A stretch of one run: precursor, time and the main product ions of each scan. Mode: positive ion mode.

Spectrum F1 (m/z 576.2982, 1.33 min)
Tall (>33%): 576.2917 428.2134 419.7180 331.1602 318.1624 314.1703 245.1279 217.1233 | Medium (8-33%): 468.2437 315.1726 302.1509 266.1232 120.0797 110.0705

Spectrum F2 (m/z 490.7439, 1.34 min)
Tall (>33%): 361.1885 360.6864 | Medium (8-33%): 361.6895 245.1286 244.1280 129.1012 120.0790 116.0691 110.0698 | Short (<8%): 488.2473 341.1815 261.1230 217.1316 84.0800

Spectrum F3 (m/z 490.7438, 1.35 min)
Tall (>33%): 361.1883 360.6867 | Medium (8-33%): 116.0692 | Short (<8%): 488.2509 361.6866 341.1779 261.1230 245.1277 244.1284 217.1324 129.1011 120.0794 110.0701 84.0797

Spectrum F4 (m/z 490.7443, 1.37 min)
Tall (>33%): 361.1888 360.6868 | Medium (8-33%): 361.6889 244.1277 129.1014 116.0695 110.0699 | Short (<8%): 488.2481 341.1827 261.1232 245.1270 217.1331 120.0799 84.0794

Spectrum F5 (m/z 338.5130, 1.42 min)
Tall (>33%): 244.1643 129.1017 120.0791 110.0699 84.0798 | Medium (8-33%): 320.1668 298.1546 274.1518 245.1704 240.1245 226.1281 156.0755 147.1135 130.0851

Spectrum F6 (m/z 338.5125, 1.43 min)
Tall (>33%): 244.1639 110.0703 84.0794 | Medium (8-33%): 312.1526 298.1543 274.1506 240.1267 226.1532 226.1272 217.1343 147.1123 129.1018 120.0793 83.0594

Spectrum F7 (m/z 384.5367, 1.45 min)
Tall (>33%): 363.1772 266.1238 229.1528 217.1159 155.0907 110.0699 | Medium (8-33%): 363.6784 315.1507 259.1364 249.0969 183.1500 101.0691 86.0943 84.0427

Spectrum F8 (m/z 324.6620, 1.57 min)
Tall (>33%): 213.1595 185.1638 116.0696 86.0945 | Medium (8-33%): 302.1489 293.1649 229.1555 211.1433 188.0683 183.1481 159.0922 138.0535 130.0635 | Short (<8%): 129.1006

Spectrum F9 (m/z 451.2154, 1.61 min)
Tall (>33%): 393.6833 380.1872 379.6853 116.0699 110.0698 | Medium (8-33%): 451.2157 394.1853 380.6862 361.6832 347.6871 320.1547 244.1287 181.1323 84.0779

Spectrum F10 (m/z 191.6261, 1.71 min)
Tall (>33%): 110.0704 86.0946 | Medium (8-33%): 156.0750 138.0676 93.0453 | Short (<8%): 178.1316 166.0616 161.0806 149.1080 135.0811 123.0913 111.0777 96.0680 87.0869

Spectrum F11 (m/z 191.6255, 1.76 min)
Tall (>33%): 110.0707 86.0951 | Medium (8-33%): 122.0408 83.0574 | Short (<8%): 189.0652 178.0443 168.0539 162.0427 161.0339 139.0713 138.0587 132.1019 126.0775 75.0617

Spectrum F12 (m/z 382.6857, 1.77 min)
Tall (>33%): 286.1757 110.0702 | Medium (8-33%): 363.1770 310.2123 244.1650 211.1429 197.1279 196.0582 183.1487 169.1335 167.0810 155.0889 86.0955 84.0434

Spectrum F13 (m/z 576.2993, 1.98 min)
Tall (>33%): 576.2958 428.2121 331.1601 314.1705 266.1251 217.1206 120.0797 | Medium (8-33%): 468.2480 419.7177 350.1367 245.1275 235.1178 155.0920 110.0701

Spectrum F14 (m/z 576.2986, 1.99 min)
Tall (>33%): 576.2955 428.2147 331.1603 314.1704 245.1275 217.1193 | Medium (8-33%): 420.2179 419.7193 350.1384 266.1235 235.1181 155.0923 120.0796 110.0699

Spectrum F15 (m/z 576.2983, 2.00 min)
Tall (>33%): 576.2933 428.2137 314.1697 110.0698 | Medium (8-33%): 419.7183 363.1762 350.1362 331.1609 266.1242 245.1271 235.1174 217.1208 155.0914 120.0795

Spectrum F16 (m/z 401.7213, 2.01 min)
Tall (>33%): 244.1257 | Medium (8-33%): 396.2553 299.2031 261.1186 245.1290 227.0994 147.0740 136.0731 130.0473 129.0999 84.0787 | Short (<8%): 281.1938 233.1251 181.1303

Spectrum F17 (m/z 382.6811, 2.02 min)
Tall (>33%): 244.1621 196.0579 167.0783 110.0690 | Medium (8-33%): 363.1725 341.6775 259.0704 217.1284 195.0739 185.0887 147.1100 102.0523 84.0787 84.0423

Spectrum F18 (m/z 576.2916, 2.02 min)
Tall (>33%): 576.2881 428.2072 314.1663 | Medium (8-33%): 419.7135 350.1329 331.1563 315.1684 266.1206 245.1247 235.1158 217.1194 155.0896 120.0780 110.0685

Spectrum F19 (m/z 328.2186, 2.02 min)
Tall (>33%): 211.1409 185.1611 183.1470 116.0679 86.0944 | Medium (8-33%): 328.2166 244.1629 231.1667 213.1566 184.1506 104.0503 | Short (<8%): 212.1447 110.0679 84.0766

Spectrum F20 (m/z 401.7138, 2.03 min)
Tall (>33%): 244.1211 | Medium (8-33%): 396.2472 299.1985 261.1153 245.1241 227.0949 147.0710 136.0709 130.0449 129.0975 84.0771 | Short (<8%): 281.1884 233.1205 183.1427

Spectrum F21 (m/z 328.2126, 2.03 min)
Tall (>33%): 328.2112 211.1373 183.1434 116.0660 86.0931 | Medium (8-33%): 244.1582 231.1634 213.1535 212.1389 203.0779 185.1572 184.1456 104.0488 84.0770

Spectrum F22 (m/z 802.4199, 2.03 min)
Tall (>33%): 802.4199 244.1212 | Medium (8-33%): 147.0714 | Short (<8%): 504.2282 299.1988 281.1887 261.1151 245.1232 233.1207 227.0954 183.1431 181.1280 129.0966 84.0771

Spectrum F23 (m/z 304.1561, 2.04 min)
Tall (>33%): 287.1282 205.0902 188.0638 159.0863 144.0745 132.0757 130.0604 | Medium (8-33%): 304.1567 288.1333 195.0839 170.0565 157.1274 146.0556 86.0930

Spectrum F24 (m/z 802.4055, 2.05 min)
Tall (>33%): 802.4045 244.1167 | Medium (8-33%): 147.0686 129.0948 | Short (<8%): 504.2189 407.1712 299.1924 281.1823 261.1101 245.1190 233.1163 227.0912 181.1240 84.0751

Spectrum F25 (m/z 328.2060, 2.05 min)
Tall (>33%): 211.1336 183.1411 116.0647 104.0467 86.0910 | Medium (8-33%): 328.2058 244.1536 231.1601 213.1479 203.0726 185.1544 175.0805 147.1055 84.0732

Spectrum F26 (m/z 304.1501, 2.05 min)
Tall (>33%): 287.1233 159.0829 132.0730 | Medium (8-33%): 304.1477 288.1285 285.1081 170.0504 160.0857 144.0726 130.0576 120.0746 115.0467 110.0644 86.0897

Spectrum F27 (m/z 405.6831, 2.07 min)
Tall (>33%): 244.1121 136.0656 | Medium (8-33%): 245.1150 181.0833 147.0655 147.0334 137.0686 130.0398 129.0927 120.0717 119.0410 91.0470 86.0897 84.0740

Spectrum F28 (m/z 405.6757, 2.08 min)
Tall (>33%): 244.1062 136.0630 | Medium (8-33%): 391.1647 181.0821 147.0626 147.0307 130.0373 129.0905 120.0687 91.0454 86.0879 84.0725 | Short (<8%): 245.1108 137.0652

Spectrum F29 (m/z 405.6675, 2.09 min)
Tall (>33%): 244.1033 136.0604 | Medium (8-33%): 181.0771 147.0595 147.0277 137.0639 130.0350 129.0876 120.0672 119.0349 91.0429 86.0863 84.0710 | Short (<8%): 391.1550

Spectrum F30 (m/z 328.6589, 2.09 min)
Tall (>33%): 244.1404 229.1296 203.0626 185.1461 175.0698 147.0962 116.0575 110.0576 104.0406 86.0864 84.0701 | Medium (8-33%): 213.1362 197.1426 169.1537

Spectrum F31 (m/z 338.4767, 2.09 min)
Tall (>33%): 244.1405 129.0878 120.0677 110.0590 86.0864 84.0704 | Medium (8-33%): 312.1190 274.1264 266.1332 240.1024 178.0424 156.0591 130.0342 84.0340

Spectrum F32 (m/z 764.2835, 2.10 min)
Tall (>33%): 764.2820 | Medium (8-33%): 244.1389 217.1107 196.0390 | Short (<8%): 700.2925 488.2309 277.0556 259.0470 245.1015 215.1173 213.0642 195.0554 185.0717 167.0633

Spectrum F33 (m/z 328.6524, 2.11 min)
Tall (>33%): 244.1341 229.1259 203.0597 175.0670 104.0398 86.0844 | Medium (8-33%): 215.1125 185.1410 183.1264 147.0936 129.0849 116.0557 84.0696 84.0335

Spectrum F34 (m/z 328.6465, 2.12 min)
Tall (>33%): 229.1212 | Medium (8-33%): 244.1299 230.1252 215.1084 203.0552 197.0982 175.0653 169.1094 129.0829 116.0534 110.0555 104.0366 86.0833 84.0676

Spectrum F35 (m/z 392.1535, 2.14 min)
Tall (>33%): 392.1538 211.1091 183.1189 | Medium (8-33%): 295.1166 184.1225 136.0530 86.0810 | Short (<8%): 279.0992 249.1196 212.1121 164.0417 120.0606 116.0516 110.0530

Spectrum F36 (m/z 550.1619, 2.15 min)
Tall (>33%): 550.1617 532.1544 | Medium (8-33%): 533.1572 443.1233 227.0725 165.0359 137.0450 110.0501 | Short (<8%): 534.1602 415.1323 234.0658 201.0861 193.0255 173.0963

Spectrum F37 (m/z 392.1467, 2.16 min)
Tall (>33%): 392.1474 211.1052 183.1158 136.0506 86.0797 | Medium (8-33%): 295.1118 249.1150 212.1086 184.1192 164.0419 120.0588 116.0485 110.0508 84.0642

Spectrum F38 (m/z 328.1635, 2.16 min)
Tall (>33%): 229.1131 | Medium (8-33%): 328.1643 230.1150 213.1212 197.0924 185.1302 169.1022 86.0797 | Short (<8%): 249.0528 244.1204 231.1264 221.0636 110.0497 104.0331

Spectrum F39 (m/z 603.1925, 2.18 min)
Tall (>33%): 603.1926 244.0799 | Medium (8-33%): 407.1113 197.0890 169.0993 147.0464 136.0480 | Short (<8%): 504.1433 360.1194 261.0711 245.0830 233.0815 227.0570 130.0232

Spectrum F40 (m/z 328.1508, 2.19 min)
Tall (>33%): 229.1044 | Medium (8-33%): 328.1510 230.1066 197.0846 169.0961 | Short (<8%): 244.1115 231.1137 185.1240 183.1089 104.0294 86.0765

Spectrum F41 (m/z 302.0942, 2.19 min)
Tall (>33%): 244.0755 227.0528 197.0854 169.0959 147.0437 136.0454 130.0206 84.0244 | Medium (8-33%): 261.0662 233.0771 215.0809 198.0870 116.0433 86.0767

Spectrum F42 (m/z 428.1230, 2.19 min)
Tall (>33%): 380.0879 269.0479 217.0704 110.0463 | Medium (8-33%): 397.0786 314.1020 296.0953 266.0656 235.0669 166.0247 155.0581 101.0477 86.0768 84.0251

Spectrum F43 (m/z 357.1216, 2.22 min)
Tall (>33%): 226.0612 148.0215 130.0160 129.0684 86.0733 84.0580 84.0217 | Medium (8-33%): 339.1151 213.0924 183.1014 156.0386 115.0556 110.0422 102.0282

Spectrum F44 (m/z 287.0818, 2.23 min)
Tall (>33%): 214.0707 142.0580 116.0378 | Medium (8-33%): 186.0834 169.0616 155.0385 127.0509 120.0467 112.0549 | Short (<8%): 215.0733 197.0484 157.0647 156.0521 117.0400

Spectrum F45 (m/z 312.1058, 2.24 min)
Tall (>33%): 272.0604 195.0587 167.0714 139.0841 | Medium (8-33%): 227.0513 213.0293 200.0956 196.0620 195.0236 183.0737 122.0612 112.0550 104.0232 86.0723

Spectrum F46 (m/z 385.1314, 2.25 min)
Tall (>33%): 215.0757 155.0356 127.0483 | Medium (8-33%): 385.1314 272.0807 268.0866 240.0999 216.0775 86.0704 | Short (<8%): 273.0832 269.0889 156.0387 116.0352 110.0377

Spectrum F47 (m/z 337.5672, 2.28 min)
Tall (>33%): 244.0478 143.0698 | Medium (8-33%): 261.0366 245.0505 233.0502 227.0261 171.0556 147.0270 136.0300 130.0059 84.0157 | Short (<8%): 268.0761 234.0530 144.0721

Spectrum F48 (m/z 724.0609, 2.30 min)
Tall (>33%): 724.0599 437.0495 217.0061 | Medium (8-33%): 722.0648 619.0547 508.0626 438.0527 428.0635 207.0403 189.0208 185.0268 167.0224 157.0416 120.0377

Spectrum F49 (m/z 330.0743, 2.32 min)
Tall (>33%): 128.0566 | Medium (8-33%): 330.0739 217.0337 213.0767 213.0405 195.0367 185.0921 185.0561 129.0568 86.0621 | Short (<8%): 284.0872 175.0378 157.0714 118.0389

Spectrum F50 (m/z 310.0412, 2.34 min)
Tall (>33%): 244.0663 104.0095 | Medium (8-33%): 286.0488 245.0437 226.0630 217.0452 147.0523 130.0314 129.0488 120.0312 116.0218 84.0455 | Short (<8%): 310.0409 106.0063

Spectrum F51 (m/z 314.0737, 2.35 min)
Tall (>33%): 201.0376 | Medium (8-33%): 314.0744 202.0405 197.0445 169.0612 157.0664 155.0510 112.0633 98.0534 86.0591 | Short (<8%): 185.0502 141.0787 120.0277 116.0197

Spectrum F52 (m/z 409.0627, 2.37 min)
Tall (>33%): 215.0430 195.0259 167.0434 139.0605 | Medium (8-33%): 298.0437 197.0402 169.0582 153.0335 86.0576 83.0222 | Short (<8%): 216.0471 196.0286 181.0151 140.0633

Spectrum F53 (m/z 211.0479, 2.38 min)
Tall (>33%): 211.0481 | Medium (8-33%): 183.0660 154.0027 86.0563 | Short (<8%): 195.0035 155.0843 155.0089 152.9948 138.0644 127.0275 126.0206 114.0384 110.0080 98.0149

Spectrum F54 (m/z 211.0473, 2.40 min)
Tall (>33%): 211.0475 | Medium (8-33%): 183.0655 154.0026 86.0559 | Short (<8%): 194.0284 184.0672 166.0447 155.0824 155.0077 152.9953 138.0636 127.0283 114.0381 98.0147

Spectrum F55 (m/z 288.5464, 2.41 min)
Tall (>33%): 251.0348 223.0524 116.0165 110.0198 | Medium (8-33%): 178.0516 86.0559 | Short (<8%): 252.0375 224.0546 206.0343 161.0351 138.0023 117.0188 111.0219 83.0210

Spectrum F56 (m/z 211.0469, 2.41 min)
Tall (>33%): 211.0469 | Medium (8-33%): 183.0650 154.0024 86.0558 | Short (<8%): 194.0315 184.0710 155.0821 155.0074 152.9953 139.0657 138.0635 127.0258 114.0377 98.0138

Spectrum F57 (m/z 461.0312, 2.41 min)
Tall (>33%): 229.0494 | Medium (8-33%): 251.0344 230.0519 205.0061 157.0246 110.0197 | Short (<8%): 252.0361 232.9884 223.0527 178.0511 120.0250 104.0044 101.0243 86.0556

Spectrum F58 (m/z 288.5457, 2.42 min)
Tall (>33%): 251.0342 223.0522 116.0162 110.0196 | Medium (8-33%): 178.0513 86.0556 | Short (<8%): 252.0365 224.0545 206.0335 161.0346 138.0014 117.0183 111.0218 83.0212

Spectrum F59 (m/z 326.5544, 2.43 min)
Tall (>33%): 244.0164 185.0790 86.0558 | Medium (8-33%): 310.0691 245.0193 226.9974 213.0609 197.0370 169.0551 147.0077 129.9891 | Short (<8%): 191.0586 186.0813 84.0043

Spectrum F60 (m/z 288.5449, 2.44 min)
Tall (>33%): 251.0335 223.0515 116.0159 110.0192 | Medium (8-33%): 178.0506 86.0554 | Short (<8%): 252.0369 224.0536 183.0647 161.0337 138.0017 117.0187 111.0209 95.0151

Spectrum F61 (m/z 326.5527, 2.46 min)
Tall (>33%): 244.0146 185.0784 128.0465 86.0549 | Medium (8-33%): 310.0673 245.0167 226.9958 217.0162 213.0598 197.0359 169.0545 147.0069 129.9888 116.0153

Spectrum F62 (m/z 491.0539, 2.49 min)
Tall (>33%): 229.0464 | Medium (8-33%): 344.0199 235.0327 230.0485 136.0114 120.0235 | Short (<8%): 373.9937 345.0220 263.0141 245.0125 226.9953 217.0301 199.0124 183.0257

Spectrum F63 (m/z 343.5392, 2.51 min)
Tall (>33%): 229.0451 | Medium (8-33%): 311.0346 230.0478 214.0274 186.0456 169.0271 156.0202 142.0295 127.0245 120.0226 112.0325 | Short (<8%): 197.0090 157.0324 155.0070

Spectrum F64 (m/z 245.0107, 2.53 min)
Tall (>33%): 245.0105 153.9991 | Medium (8-33%): 217.0292 120.0228 | Short (<8%): 218.0323 172.0283 155.0022 152.9921 130.9868 126.0164 121.0238 103.0031 98.0121 86.0535

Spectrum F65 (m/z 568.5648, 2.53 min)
Tall (>33%): 230.0030 | Medium (8-33%): 231.0040 226.0101 212.9843 | Short (<8%): 468.0186 339.0399 329.0201 226.9963 198.0280 197.0323 129.0396 115.0311 86.0542 84.0394

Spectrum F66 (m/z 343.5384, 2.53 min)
Tall (>33%): 229.0430 214.0278 142.0276 116.0142 | Medium (8-33%): 251.0267 230.0470 197.0088 186.0469 183.0605 169.0277 127.0260 120.0228 112.0319 86.0540

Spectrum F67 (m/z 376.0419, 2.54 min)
Tall (>33%): 229.0438 120.0220 | Medium (8-33%): 376.0417 245.0103 230.0464 217.0290 | Short (<8%): 246.0134 121.0244 86.0539

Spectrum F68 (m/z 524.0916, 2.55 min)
Tall (>33%): 409.0842 312.0416 310.0633 197.0334 169.0518 | Medium (8-33%): 524.0934 381.1034 313.0441 215.0366 213.0574 198.0357 185.0739 116.0138 86.0539

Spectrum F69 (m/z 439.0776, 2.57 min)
Tall (>33%): 439.0778 326.0488 324.0707 229.0424 211.0412 183.0597 86.0534 | Medium (8-33%): 325.0736 213.0562 212.0439 116.0133 | Short (<8%): 327.0511 296.0903 184.0625

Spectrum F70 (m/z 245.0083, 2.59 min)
Tall (>33%): 245.0085 153.9979 120.0212 | Medium (8-33%): 98.0110 | Short (<8%): 217.0267 172.0269 155.0009 152.9906 137.0025 126.0158 125.0088 121.0246 103.0031 99.0139

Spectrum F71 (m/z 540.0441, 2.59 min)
Tall (>33%): 215.0336 200.0410 | Medium (8-33%): 409.0444 308.0457 228.0223 216.0355 211.0406 183.0592 183.0233 155.0418 141.0320 86.0536 | Short (<8%): 316.0319 201.0399

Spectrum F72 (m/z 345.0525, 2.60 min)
Tall (>33%): 251.0277 229.0427 223.0465 110.0166 | Medium (8-33%): 252.0293 230.0451 183.0591 178.0465 116.0132 86.0535 | Short (<8%): 224.0499 217.0425 165.9801 111.0195

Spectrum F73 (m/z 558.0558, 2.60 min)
Tall (>33%): 360.0164 | Medium (8-33%): 361.0185 263.0107 | Short (<8%): 296.0529 264.0129 199.0461 171.0645 125.9925

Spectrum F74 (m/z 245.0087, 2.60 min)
Tall (>33%): 245.0090 120.0216 | Medium (8-33%): 153.9977 | Short (<8%): 217.0267 200.0072 172.0281 154.9987 152.9879 130.9866 125.0107 121.0239 119.9867 103.0028 98.0119

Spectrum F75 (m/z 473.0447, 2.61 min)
Tall (>33%): 229.0427 | Medium (8-33%): 473.0443 245.0089 230.0449 217.0271 | Short (<8%): 376.0399 120.0212

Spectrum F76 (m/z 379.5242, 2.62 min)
Tall (>33%): 344.0156 268.0346 245.0094 229.0072 226.9926 217.0288 199.0119 171.0291 143.0477 120.0222 118.0282 102.0048 | Medium (8-33%): 326.0137 84.0025

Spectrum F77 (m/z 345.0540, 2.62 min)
Tall (>33%): 251.0281 229.0436 223.0473 178.0474 116.0138 110.0171 | Medium (8-33%): 252.0308 230.0483 217.0446 183.0614 165.9806 137.9990 86.0536 | Short (<8%): 224.0520

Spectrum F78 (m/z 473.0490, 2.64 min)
Tall (>33%): 229.0446 | Medium (8-33%): 245.0101 230.0464 217.0297 120.0221 116.0141 86.0543 | Short (<8%): 473.0460 376.0385 263.0134 211.0423 197.0324 183.0643 169.0524

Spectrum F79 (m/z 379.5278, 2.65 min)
Tall (>33%): 344.0198 268.0397 245.0128 226.9940 217.0309 171.0312 143.0494 120.0234 118.0295 102.0058 86.0541 | Medium (8-33%): 229.0098 116.0140 84.0017

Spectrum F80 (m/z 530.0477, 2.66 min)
Tall (>33%): 229.0467 | Medium (8-33%): 530.0471 376.0461 302.0077 230.0495 155.0078 127.0262 | Short (<8%): 399.0137 284.0043 274.0264 120.0232

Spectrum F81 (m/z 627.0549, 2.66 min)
Tall (>33%): 627.0547 383.0486 229.0468 | Medium (8-33%): 384.0526 286.0410 217.0311 155.0080 127.0257 | Short (<8%): 399.0152 245.0113 230.0493 230.0058 183.0627 120.0237

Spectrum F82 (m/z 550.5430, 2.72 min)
Tall (>33%): 230.0094 | Medium (8-33%): 365.0508 337.0705 263.0203 245.0166 235.0378 231.0070 217.0351 212.9901 183.0661 155.0106 136.0134 | Short (<8%): 360.0284 116.0175

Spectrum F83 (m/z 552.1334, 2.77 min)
Tall (>33%): 552.1324 229.0548 211.0513 | Medium (8-33%): 439.1013 342.0879 324.0858 230.0562 230.0117 183.0684 86.0578 | Short (<8%): 212.0542 184.0713 136.0160 98.0153

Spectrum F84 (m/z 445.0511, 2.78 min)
Tall (>33%): 383.0627 235.0422 229.0558 136.0157 | Medium (8-33%): 399.0281 384.0661 286.0518 263.0247 245.0225 236.0456 217.0394 155.0134 127.0305 120.0274

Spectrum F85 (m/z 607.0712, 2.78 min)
Tall (>33%): 230.0130 | Medium (8-33%): 594.0644 365.0603 245.0184 231.0130 229.0565 217.0389 213.0684 185.0863 183.0696 155.0145 136.0162 120.0281 86.0575

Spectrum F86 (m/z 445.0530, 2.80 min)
Tall (>33%): 399.0328 383.0646 235.0426 229.0544 217.0392 136.0168 | Medium (8-33%): 384.0684 286.0529 263.0255 245.0240 155.0134 127.0306 120.0277 86.0587

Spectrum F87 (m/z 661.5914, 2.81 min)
Tall (>33%): 245.0087 | Medium (8-33%): 583.0763 496.1037 397.0757 298.0476 246.0120 199.0235 86.0586 | Short (<8%): 497.1038 342.0347 171.0394 169.0609 120.0288 101.0263

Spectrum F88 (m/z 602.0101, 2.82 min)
Tall (>33%): 459.0132 360.0400 339.9886 245.0252 217.0416 120.0298 116.0207 | Medium (8-33%): 602.0130 486.9961 460.0143 361.0426 263.0289 218.0439 167.0110

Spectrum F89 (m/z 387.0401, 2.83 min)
Tall (>33%): 229.0010 183.9979 183.0144 | Medium (8-33%): 387.0396 256.9850 230.0031 156.0148 130.0092 86.0574 | Short (<8%): 185.0271 185.0031 181.0014 128.0063 120.0293

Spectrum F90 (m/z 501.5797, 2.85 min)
Tall (>33%): 383.0711 229.0603 213.0710 185.0882 136.0190 86.0603 | Medium (8-33%): 399.0382 384.0747 286.0576 245.0288 217.0433 155.0173 127.0333 120.0297

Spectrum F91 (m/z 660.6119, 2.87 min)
Tall (>33%): 344.0415 197.0475 169.0642 | Medium (8-33%): 583.0869 395.1048 345.0448 342.0422 296.0762 245.0279 229.0249 227.0103 217.0458 199.0267 120.0306

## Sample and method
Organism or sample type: Escherichia coli
Acquired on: maXis 4G
Study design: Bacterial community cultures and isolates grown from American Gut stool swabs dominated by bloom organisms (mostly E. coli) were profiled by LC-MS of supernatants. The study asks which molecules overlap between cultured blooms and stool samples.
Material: culture supernatant
Medium: tryptic soy broth
Extract: solid-phase extraction, methanol eluate
Project: AMG Bloom Attack
Tags: bacteria, cultures, bloom
